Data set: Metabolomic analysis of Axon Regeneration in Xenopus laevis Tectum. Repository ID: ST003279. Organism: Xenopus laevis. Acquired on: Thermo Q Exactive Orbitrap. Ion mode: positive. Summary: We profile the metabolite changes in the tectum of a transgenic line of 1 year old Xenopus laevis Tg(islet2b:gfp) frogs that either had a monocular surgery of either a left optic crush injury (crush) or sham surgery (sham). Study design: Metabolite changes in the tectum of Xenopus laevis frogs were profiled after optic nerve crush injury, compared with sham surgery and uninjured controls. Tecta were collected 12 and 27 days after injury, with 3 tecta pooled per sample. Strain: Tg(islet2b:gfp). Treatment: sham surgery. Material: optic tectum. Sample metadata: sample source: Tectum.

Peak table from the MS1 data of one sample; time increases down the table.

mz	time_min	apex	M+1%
123.9714	2.04	2.0e5	-
387.0861	2.04	2.0e5	-
334.2861	2.04	2.0e5	-
268.2110	2.04	2.0e5	-
526.4301	2.04	2.0e5	-
169.1697	2.04	1.9e5	-
230.2474	2.04	1.9e5	-
398.2406	2.04	1.9e5	-
85.0765	2.04	1.8e5	-
462.2969	2.04	1.8e5	-
242.2472	2.04	1.8e5	-
326.2528	2.04	1.8e5	-
148.0965	2.04	1.8e5	-
516.3885	2.04	1.8e5	-
629.3132	2.04	1.8e5	-
115.1230	2.04	1.7e5	-
140.0679	2.04	1.7e5	-
158.9638	2.04	1.7e5	-
117.1023	2.04	1.7e5	-
186.9951	2.04	1.7e5	-
155.1540	2.04	1.7e5	-
340.3567	2.04	1.7e5	-
773.4433	2.04	1.7e5	-
425.2863	2.04	1.7e5	-
428.3362	2.04	1.7e5	-
97.0400	2.04	1.7e5	-
439.2211	2.04	1.6e5	-
570.4564	2.04	1.6e5	-
468.3884	2.04	1.6e5	-
155.1176	2.04	1.6e5	-
483.1645	2.04	1.6e5	-
150.1276	2.04	1.6e5	-
145.1333	2.04	1.6e5	-
303.1408	2.04	1.6e5	-
340.2572	2.04	1.5e5	-
830.5000	2.04	1.5e5	-
438.3777	2.04	1.5e5	-
389.1769	2.04	1.5e5	-
394.3516	2.04	1.5e5	-
525.2869	2.04	1.5e5	-
255.1560	2.04	1.5e5	-
276.2682	2.04	1.5e5	-
796.5400	2.04	1.5e5	9
512.4149	2.04	1.5e5	-
156.0418	2.04	1.4e5	-
440.4086	2.04	1.4e5	-
504.3363	2.04	1.4e5	-
414.2144	2.04	1.4e5	-
462.2408	2.04	1.4e5	-
91.0536	2.04	1.4e5	-
550.3490	2.04	1.4e5	-
145.1697	2.04	1.4e5	-
569.3129	2.04	1.4e5	-
173.0781	2.04	1.4e5	-
449.3476	2.04	1.3e5	-
130.1225	2.04	1.3e5	-
460.2678	2.04	1.3e5	-
625.3906	2.04	1.3e5	-
560.4142	2.04	1.3e5	-
106.9508	2.04	1.3e5	-
283.1745	2.04	1.3e5	-
272.2577	2.04	1.3e5	-
336.2733	2.04	1.3e5	-
498.3987	2.04	1.2e5	-
252.1436	2.04	1.2e5	-
659.3520	2.04	1.2e5	-
362.3043	2.04	1.2e5	-
556.4402	2.04	1.2e5	-
168.0651	2.04	1.2e5	-
226.9508	2.04	1.2e5	-
159.1125	2.04	1.2e5	-
495.0892	2.04	1.2e5	-
119.0854	2.04	1.2e5	-
280.1903	2.04	1.2e5	-
206.1019	2.04	1.2e5	-
386.2375	2.04	1.1e5	-
106.0395	2.04	1.1e5	-
517.3917	2.04	1.1e5	-
696.4355	2.04	1.1e5	-
212.2005	2.04	1.1e5	-
380.3359	2.04	1.1e5	-
455.1950	2.04	1.1e5	-
210.1332	2.04	1.1e5	-
169.1332	2.04	1.0e5	-
614.4819	2.04	1.0e5	-
658.5082	2.04	1.0e5	-
501.2183	2.04	1.0e5	-
430.2426	2.04	1.0e5	-
474.2901	2.04	9.8e4	-
121.0161	2.05	1.1e5	-
576.4089	2.21	1.3e6	28
263.0882	2.21	1.3e6	19
326.3772	2.21	1.3e6	24
69.0453	2.21	1.2e6	-
81.0452	2.21	1.2e6	-
180.0586	2.21	1.2e6	-
476.3051	2.21	1.2e6	23
261.1302	2.21	1.2e6	12
305.1562	2.21	1.1e6	8
130.1589	2.21	1.1e6	-
488.3568	2.21	1.1e6	23
610.3701	2.21	1.1e6	28
95.0607	2.21	1.1e6	-
273.1665	2.21	1.1e6	17
141.1383	2.21	1.1e6	-
620.4350	2.21	1.1e6	37
123.0791	2.21	1.1e6	-
240.1799	2.21	1.0e6	12
566.3438	2.21	1.0e6	35
208.1175	2.21	9.7e5	9
342.3358	2.21	9.6e5	19
353.1443	2.21	9.3e5	25
328.2320	2.21	9.2e5	-
522.3178	2.21	9.1e5	35
314.3044	2.21	8.7e5	17
520.3314	2.21	8.7e5	23
318.2783	2.21	8.4e5	21
212.1487	2.21	8.4e5	-
195.1223	2.21	8.1e5	-
133.0759	2.21	8.1e5	-
313.3204	2.21	7.8e5	24
654.3959	2.21	7.8e5	37
196.2056	2.21	7.6e5	14
664.4611	2.21	7.3e5	34
116.1071	2.21	7.2e5	-
337.1454	2.21	7.0e5	19
182.1900	2.21	7.0e5	13
444.3307	2.21	6.8e5	26
132.1017	2.21	6.7e5	-
698.4222	2.21	6.7e5	39
564.3573	2.21	6.6e5	20
462.3483	2.21	6.6e5	36
203.1750	2.21	6.5e5	-
271.2737	2.21	6.5e5	15
365.1563	2.21	6.4e5	-
388.3925	2.21	6.4e5	25
285.2894	2.21	6.3e5	18
132.0030	2.21	6.2e5	-
366.2911	2.21	6.0e5	23
251.1847	2.21	6.0e5	-
349.1822	2.21	5.9e5	15
270.2784	2.21	5.9e5	18
308.2422	2.21	5.9e5	-
153.1383	2.21	5.9e5	-
348.3251	2.21	5.8e5	28
478.2918	2.21	5.7e5	27
239.1483	2.21	5.7e5	-
608.3833	2.21	5.7e5	34
242.2836	2.21	5.7e5	-
97.0763	2.21	5.6e5	-
321.1301	2.21	5.5e5	21
312.2888	2.21	5.5e5	-
299.3050	2.21	5.4e5	18
144.9819	2.21	5.3e5	-
368.4240	2.21	5.3e5	23
296.2424	2.21	5.1e5	-
258.2784	2.21	5.0e5	-
296.2939	2.21	5.0e5	29
409.1823	2.21	4.8e5	17
195.1488	2.21	4.8e5	-
91.0545	2.21	4.7e5	-
198.0972	2.21	4.7e5	-
708.4874	2.21	4.7e5	38
277.1133	2.21	4.7e5	-
652.4095	2.21	4.6e5	44
114.1278	2.21	4.6e5	-
374.3405	2.21	4.6e5	25
277.1041	2.21	4.6e5	-
127.1229	2.21	4.5e5	-
338.2599	2.21	4.4e5	24
597.3382	2.21	4.2e5	29
90.9770	2.21	4.2e5	-
137.0586	2.21	4.1e5	-
270.3147	2.21	4.0e5	20
631.2992	2.21	3.9e5	29
82.0530	2.21	3.9e5	-
696.4357	2.21	3.9e5	25
536.6113	2.21	3.9e5	41
215.1249	2.21	3.9e5	-
553.3122	2.21	3.8e5	26
372.2581	2.21	3.8e5	-
414.1466	2.21	3.8e5	25
587.2731	2.21	3.8e5	-
742.4483	2.21	3.8e5	44
285.3273	2.21	3.7e5	-
472.3619	2.21	3.7e5	-
268.2111	2.21	3.7e5	-
129.1385	2.21	3.6e5	-
119.1179	2.21	3.6e5	-
641.3644	2.21	3.6e5	35
393.2082	2.21	3.5e5	-
453.2082	2.21	3.4e5	-
340.3202	2.21	3.3e5	-
312.3616	2.21	3.2e5	-
228.2317	2.21	3.1e5	-
543.2472	2.21	3.1e5	29
497.2345	2.21	3.0e5	-
516.3880	2.21	3.0e5	-
158.1536	2.21	3.0e5	-
421.3160	2.21	3.0e5	-
